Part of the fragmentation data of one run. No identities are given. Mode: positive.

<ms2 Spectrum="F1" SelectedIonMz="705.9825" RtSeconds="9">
<MZ>644.0109 705.9824 645.0167 602.0215 685.9667</MZ>
<relInt>999 214 148 67 53</relInt>
</ms2>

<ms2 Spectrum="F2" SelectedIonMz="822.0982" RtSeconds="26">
<MZ>644.0084 201.0726 645.0106 203.0523 199.0920 202.0746 149.0155 646.0063</MZ>
<relInt>999 759 188 58 57 56 50 43</relInt>
</ms2>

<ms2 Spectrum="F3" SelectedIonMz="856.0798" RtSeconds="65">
<MZ>235.0574 644.0115 236.0617 645.0104 233.0753</MZ>
<relInt>999 302 168 60 34</relInt>
</ms2>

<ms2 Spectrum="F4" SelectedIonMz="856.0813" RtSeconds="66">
<MZ>235.0570 644.0103 236.0612 645.0101 237.0650</MZ>
<relInt>999 272 155 43 35</relInt>
</ms2>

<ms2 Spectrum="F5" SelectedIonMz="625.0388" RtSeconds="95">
<MZ>622.0285 623.0314 540.0059 477.9890 558.0168</MZ>
<relInt>999 186 116 44 41</relInt>
</ms2>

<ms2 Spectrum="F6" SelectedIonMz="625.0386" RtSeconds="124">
<MZ>622.0285 623.0314 540.0059 477.9886 558.0169</MZ>
<relInt>999 187 112 42 34</relInt>
</ms2>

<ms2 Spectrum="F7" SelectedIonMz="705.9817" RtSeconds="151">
<MZ>644.0090 705.9786 602.0289 645.0104 158.9624</MZ>
<relInt>999 237 161 158 51</relInt>
</ms2>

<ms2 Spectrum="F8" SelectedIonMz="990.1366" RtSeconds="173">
<MZ>369.1156 370.1179 644.0085 371.1203 645.0190</MZ>
<relInt>999 164 161 43 38</relInt>
</ms2>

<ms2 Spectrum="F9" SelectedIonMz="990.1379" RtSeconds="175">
<MZ>369.1147 370.1200 644.0159 645.0146</MZ>
<relInt>999 195 170 33</relInt>
</ms2>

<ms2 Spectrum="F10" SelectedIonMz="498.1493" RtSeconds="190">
<MZ>185.0807 153.0542 317.0829 170.0576 209.0809 186.0831 471.1096 154.0626 197.0803 227.0905</MZ>
<relInt>999 196 129 92 88 82 78 66 65 58</relInt>
</ms2>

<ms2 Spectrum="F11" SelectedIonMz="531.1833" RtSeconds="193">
<MZ>529.1896 251.1258 317.0845 531.1827 252.1265 323.0558 397.1477 140.0689 185.0442 205.0474</MZ>
<relInt>999 512 219 115 88 83 62 39 39 38</relInt>
</ms2>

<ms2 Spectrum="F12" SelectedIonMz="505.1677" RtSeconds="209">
<MZ>505.1665 181.0491 373.1259 490.1448 140.0681 337.0936 160.0739</MZ>
<relInt>999 164 100 63 61 41 38</relInt>
</ms2>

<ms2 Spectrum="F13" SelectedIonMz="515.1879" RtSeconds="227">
<MZ>515.1894 181.0487 513.1570 267.1545 451.1542 266.0850 141.0522 329.1297 268.1574 171.0798</MZ>
<relInt>999 83 48 37 25 19 14 13 12 11</relInt>
</ms2>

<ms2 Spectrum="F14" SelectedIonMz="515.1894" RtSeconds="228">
<MZ>515.1904 513.1738 181.0500 151.0379 513.2630 291.1252 267.1530 182.0473</MZ>
<relInt>999 121 75 72 42 39 38 37</relInt>
</ms2>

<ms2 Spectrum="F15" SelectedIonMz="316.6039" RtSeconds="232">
<MZ>167.0693 249.1117 98.9756 187.0748 159.0803 110.9762 181.0484 219.1024 129.0698 149.0582</MZ>
<relInt>999 970 911 775 634 533 425 320 310 270</relInt>
</ms2>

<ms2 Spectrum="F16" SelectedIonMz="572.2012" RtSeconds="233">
<MZ>249.1113 569.3147 570.3166 250.1154 505.1351 443.1663 495.1548 181.0505 459.1317 187.0753</MZ>
<relInt>999 623 175 145 56 55 52 50 36 34</relInt>
</ms2>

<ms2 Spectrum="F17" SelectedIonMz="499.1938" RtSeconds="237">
<MZ>499.1937 181.0491 325.0929 199.0609 151.0388 182.0511 497.2314 267.1561 167.0716 127.0380</MZ>
<relInt>999 661 73 56 44 37 37 34 28 26</relInt>
</ms2>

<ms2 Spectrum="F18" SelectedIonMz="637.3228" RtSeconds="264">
<MZ>344.1723 637.3240 343.1661 345.1783 469.2578 512.2386 470.2611 513.2358</MZ>
<relInt>999 413 391 196 195 105 41 39</relInt>
</ms2>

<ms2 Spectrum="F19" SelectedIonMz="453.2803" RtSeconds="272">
<MZ>453.2813 451.2644 451.2320 433.2478 450.2260 393.2284 432.2464 209.0820 193.0874 435.2727</MZ>
<relInt>999 465 460 36 33 30 29 26 18 17</relInt>
</ms2>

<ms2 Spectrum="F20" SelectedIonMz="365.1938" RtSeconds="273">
<MZ>365.1935 363.2125 363.1761 349.1995 167.0709 317.0880 347.1831 281.0697 125.0964 149.0993</MZ>
<relInt>999 300 277 203 112 99 88 74 70 67</relInt>
</ms2>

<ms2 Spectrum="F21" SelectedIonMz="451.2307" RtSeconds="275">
<MZ>449.2120 449.2498 335.1468 435.2692 433.2626 251.1253 434.2492 151.0392 333.1633 167.0723</MZ>
<relInt>999 924 275 259 178 115 111 108 98 97</relInt>
</ms2>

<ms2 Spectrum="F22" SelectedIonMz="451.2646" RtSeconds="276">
<MZ>451.2650 449.2478 433.2526 433.2137 167.0699 251.1228 393.2295 95.0845 435.1981 435.2729</MZ>
<relInt>999 448 94 57 51 48 36 35 35 34</relInt>
</ms2>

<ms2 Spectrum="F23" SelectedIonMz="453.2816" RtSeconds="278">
<MZ>453.2808 451.2665 451.2329 433.2545 435.2762 450.2538 181.0509 450.2217 147.0770 139.0791</MZ>
<relInt>999 815 450 100 60 50 42 39 30 27</relInt>
</ms2>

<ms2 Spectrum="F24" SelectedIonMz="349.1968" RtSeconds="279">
<MZ>349.1977 181.0497 107.0496 287.0390 251.0198 173.0578 297.0258 347.1829 189.0210 347.1596</MZ>
<relInt>999 194 149 56 51 49 36 33 33 32</relInt>
</ms2>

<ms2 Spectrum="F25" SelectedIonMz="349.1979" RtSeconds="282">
<MZ>349.1985 181.0506 107.0494 347.1801 287.0407 145.0997 153.0552 153.0859 211.1327 121.0661</MZ>
<relInt>999 233 165 104 89 77 70 63 59 57</relInt>
</ms2>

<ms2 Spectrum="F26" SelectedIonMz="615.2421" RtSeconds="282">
<MZ>615.2402 492.2469 202.0829 190.0837 367.1624 327.1678 493.2531 315.1675 335.0968 148.0742</MZ>
<relInt>999 189 93 68 57 55 52 51 44 39</relInt>
</ms2>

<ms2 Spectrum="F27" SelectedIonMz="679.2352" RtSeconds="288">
<MZ>679.2355 456.1443 677.3387 217.0842 651.1909 231.0640 677.2365 167.0690 377.1627 437.1172</MZ>
<relInt>999 144 46 35 34 33 29 28 28 28</relInt>
</ms2>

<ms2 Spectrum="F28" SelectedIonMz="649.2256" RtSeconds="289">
<MZ>649.2263 647.2713 457.1421 181.0469 335.1856 647.2089 647.3365 307.1519 367.1866</MZ>
<relInt>999 91 84 81 81 68 65 56 51</relInt>
</ms2>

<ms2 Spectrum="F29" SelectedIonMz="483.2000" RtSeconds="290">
<MZ>483.1980 481.2731 480.2614 423.2445 137.0562 481.1806 167.1068 163.0749 153.0934 99.0466</MZ>
<relInt>999 333 66 51 35 32 31 31 29 28</relInt>
</ms2>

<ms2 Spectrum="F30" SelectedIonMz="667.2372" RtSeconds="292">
<MZ>667.2359 622.0259 440.1445 441.1502 665.3575 205.0469 181.0505 664.3455 355.1121 151.0335</MZ>
<relInt>999 457 356 169 110 79 72 66 60 53</relInt>
</ms2>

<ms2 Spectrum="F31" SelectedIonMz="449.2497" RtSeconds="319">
<MZ>449.2517 447.2404 433.2558 431.2325 333.1709 293.1333 434.2594 309.1656 435.2620 349.1728</MZ>
<relInt>999 319 154 87 83 72 70 61 54 50</relInt>
</ms2>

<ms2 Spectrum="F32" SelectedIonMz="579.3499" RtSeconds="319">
<MZ>579.3486 577.3329 576.3207 437.2569 521.3122 267.1551 465.2815 461.2509 519.2900 524.3246</MZ>
<relInt>999 638 128 114 91 73 70 69 64 48</relInt>
</ms2>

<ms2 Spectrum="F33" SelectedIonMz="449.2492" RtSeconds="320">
<MZ>449.2499 447.2358 447.1996 333.1648 149.0958 433.2570 167.1074 309.1720 391.2112 431.2370</MZ>
<relInt>999 323 160 157 123 114 105 86 65 65</relInt>
</ms2>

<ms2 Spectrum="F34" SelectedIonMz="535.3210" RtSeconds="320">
<MZ>535.3237 533.3030 533.2725 307.1539 227.1310 461.2520 532.2992 337.2046 419.2463 417.2250</MZ>
<relInt>999 433 352 56 51 50 50 47 44 43</relInt>
</ms2>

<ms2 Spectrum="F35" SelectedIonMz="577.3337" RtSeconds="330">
<MZ>577.3304 575.3165 521.3038 437.2486 125.0946 275.1258 519.2941 574.2974 249.1466 163.0744</MZ>
<relInt>999 640 154 124 94 78 75 67 66 65</relInt>
</ms2>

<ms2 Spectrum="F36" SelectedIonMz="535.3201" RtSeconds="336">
<MZ>535.3229 533.3078 419.2020 377.1951 532.2963 391.2154 319.1494 417.2130 393.2261 333.2031</MZ>
<relInt>999 754 102 77 77 72 70 64 63 62</relInt>
</ms2>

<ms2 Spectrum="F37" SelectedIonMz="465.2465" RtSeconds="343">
<MZ>465.2455 463.2680 463.2301 153.0905 351.2171 125.0943 209.1166 321.1667 147.1168 249.1105</MZ>
<relInt>999 580 172 100 92 82 78 74 72 72</relInt>
</ms2>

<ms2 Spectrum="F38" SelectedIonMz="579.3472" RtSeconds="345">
<MZ>579.3473 577.3332 437.2456 463.2592 521.3106 519.2935 576.3225 363.2187 335.1842 559.3114</MZ>
<relInt>999 791 91 90 89 81 72 66 59 53</relInt>
</ms2>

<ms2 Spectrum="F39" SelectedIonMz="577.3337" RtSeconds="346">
<MZ>577.3330 575.3181 463.2676 437.2500 461.2509 519.2926 379.2097 405.2252 109.0981 362.2022</MZ>
<relInt>999 561 207 97 92 82 79 75 73 73</relInt>
</ms2>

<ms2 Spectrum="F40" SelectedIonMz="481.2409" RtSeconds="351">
<MZ>481.2404 479.2610 479.3006 163.0728 135.0823 227.0564 147.1157 191.1042 149.0973 155.1140</MZ>
<relInt>999 332 224 83 71 69 64 58 56 56</relInt>
</ms2>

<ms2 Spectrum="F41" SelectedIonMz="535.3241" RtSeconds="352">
<MZ>533.3046 535.3256 419.2399 393.2189 184.0739 249.1445 309.1680 251.1218 335.1761 377.1891</MZ>
<relInt>999 804 199 144 126 125 125 82 76 72</relInt>
</ms2>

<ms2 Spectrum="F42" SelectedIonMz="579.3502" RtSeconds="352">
<MZ>577.3367 579.3469 576.3137 521.3078 463.2650 437.2489 363.2124 437.2199 335.1812 519.2922</MZ>
<relInt>999 952 136 135 124 112 110 98 97 93</relInt>
</ms2>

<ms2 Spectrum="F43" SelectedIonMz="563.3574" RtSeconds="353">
<MZ>563.3566 561.3412 227.1270 561.2687 415.2328 171.0998 245.1388 397.2220 193.1249 560.3282</MZ>
<relInt>999 668 217 96 86 77 51 50 50 48</relInt>
</ms2>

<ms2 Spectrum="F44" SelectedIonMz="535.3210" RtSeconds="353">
<MZ>535.3223 533.3065 309.1628 393.2204 419.2353 184.0703 335.1818 532.2880 420.2442 475.2632</MZ>
<relInt>999 714 123 92 86 78 76 63 61 61</relInt>
</ms2>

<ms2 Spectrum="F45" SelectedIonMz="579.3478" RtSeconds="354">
<MZ>579.3502 577.3360 463.2716 576.3231 437.2496 521.3018 577.2696 125.0960 363.2204 464.2627</MZ>
<relInt>999 981 188 174 172 137 100 90 82 81</relInt>
</ms2>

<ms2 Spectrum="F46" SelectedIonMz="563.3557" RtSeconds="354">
<MZ>563.3524 561.3356 227.1255 447.2778 448.2774 125.0960 560.3215 503.3108 245.1368 189.1114</MZ>
<relInt>999 656 102 65 62 60 51 50 45 44</relInt>
</ms2>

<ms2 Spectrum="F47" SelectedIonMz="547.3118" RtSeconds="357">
<MZ>545.3115 545.2745 391.2127 335.1771 529.3021 123.0426 227.1275 325.1633 336.1853 199.0978</MZ>
<relInt>999 689 299 210 205 201 181 150 150 149</relInt>
</ms2>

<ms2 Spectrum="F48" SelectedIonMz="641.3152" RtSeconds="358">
<MZ>641.3123 639.3387 639.3032 227.1267 579.3129 453.2081 638.3399 125.0987 623.3184 423.1992</MZ>
<relInt>999 344 246 179 119 117 112 86 72 70</relInt>
</ms2>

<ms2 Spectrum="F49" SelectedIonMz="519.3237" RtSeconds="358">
<MZ>519.3276 517.3101 363.2124 403.2111 125.0949 227.1268 377.1923 361.1619 461.2550 99.0443</MZ>
<relInt>999 772 121 112 86 72 70 62 61 60</relInt>
</ms2>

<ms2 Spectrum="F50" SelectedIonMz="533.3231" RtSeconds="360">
<MZ>531.2938 531.2530 393.2213 391.2148 111.0801 184.0737 335.1796 227.1312 355.2112 373.2246</MZ>
<relInt>999 454 290 159 155 154 154 141 139 133</relInt>
</ms2>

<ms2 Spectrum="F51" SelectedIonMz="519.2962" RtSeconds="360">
<MZ>519.2974 517.3082 516.2690 333.1717 125.0984 363.2138 401.2328 207.1021 349.1956 245.1490</MZ>
<relInt>999 657 90 74 73 67 65 63 61 60</relInt>
</ms2>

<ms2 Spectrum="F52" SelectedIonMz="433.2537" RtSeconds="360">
<MZ>433.2551 431.2410 431.2012 163.1125 191.1022 375.1772 201.0877 213.1135 158.9616</MZ>
<relInt>999 158 107 54 50 47 44 44 43</relInt>
</ms2>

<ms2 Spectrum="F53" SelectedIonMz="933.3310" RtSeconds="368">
<MZ>933.3282 931.4950 739.2795 929.4833 177.0530</MZ>
<relInt>999 66 49 48 47</relInt>
</ms2>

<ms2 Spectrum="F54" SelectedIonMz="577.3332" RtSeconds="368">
<MZ>577.3326 575.3168 463.2684 245.1385 521.3130 437.2470 227.1247 419.2416 361.1967 574.3263</MZ>
<relInt>999 699 212 171 147 127 125 118 117 110</relInt>
</ms2>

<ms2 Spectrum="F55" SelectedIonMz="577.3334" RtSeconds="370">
<MZ>575.3174 577.3320 521.3057 363.2158 461.2525 227.1253 463.2584 519.2951 435.2343 437.2594</MZ>
<relInt>999 898 192 167 154 138 132 127 120 110</relInt>
</ms2>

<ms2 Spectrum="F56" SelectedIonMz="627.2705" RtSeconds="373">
<MZ>627.2682 624.0342 439.1638 227.1268 213.1132 457.1758 453.1798 471.1913 625.0372 440.1721</MZ>
<relInt>999 795 680 493 381 362 334 188 157 154</relInt>
</ms2>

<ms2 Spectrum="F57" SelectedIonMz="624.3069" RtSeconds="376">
<MZ>622.0283 540.0054 477.9895 558.0153</MZ>
<relInt>999 105 42 35</relInt>
</ms2>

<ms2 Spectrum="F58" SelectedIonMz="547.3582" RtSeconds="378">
<MZ>547.3583 545.3395 544.3331 227.1277 249.1480 359.2198 249.1107 141.0879 431.2035 111.0795</MZ>
<relInt>999 515 91 87 77 59 53 52 52 50</relInt>
</ms2>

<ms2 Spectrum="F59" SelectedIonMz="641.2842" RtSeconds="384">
<MZ>453.1798 641.2839 227.1269 471.1900 454.1815 245.0679 639.3336 301.0936 263.0801 639.3730</MZ>
<relInt>999 919 830 410 258 197 155 135 128 125</relInt>
</ms2>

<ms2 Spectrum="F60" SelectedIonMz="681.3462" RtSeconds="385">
<MZ>681.3461 493.2376 679.3430 679.4577 267.1189 437.2126 211.0932 494.2433 268.1222 125.0947</MZ>
<relInt>999 190 119 117 80 68 53 51 47 47</relInt>
</ms2>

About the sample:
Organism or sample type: Homo sapiens
Acquired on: maXis
Study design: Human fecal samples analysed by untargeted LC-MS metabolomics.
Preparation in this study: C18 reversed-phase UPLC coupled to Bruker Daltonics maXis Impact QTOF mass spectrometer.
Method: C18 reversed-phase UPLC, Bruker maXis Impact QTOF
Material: feces
Data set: ONR - Human- QTOF
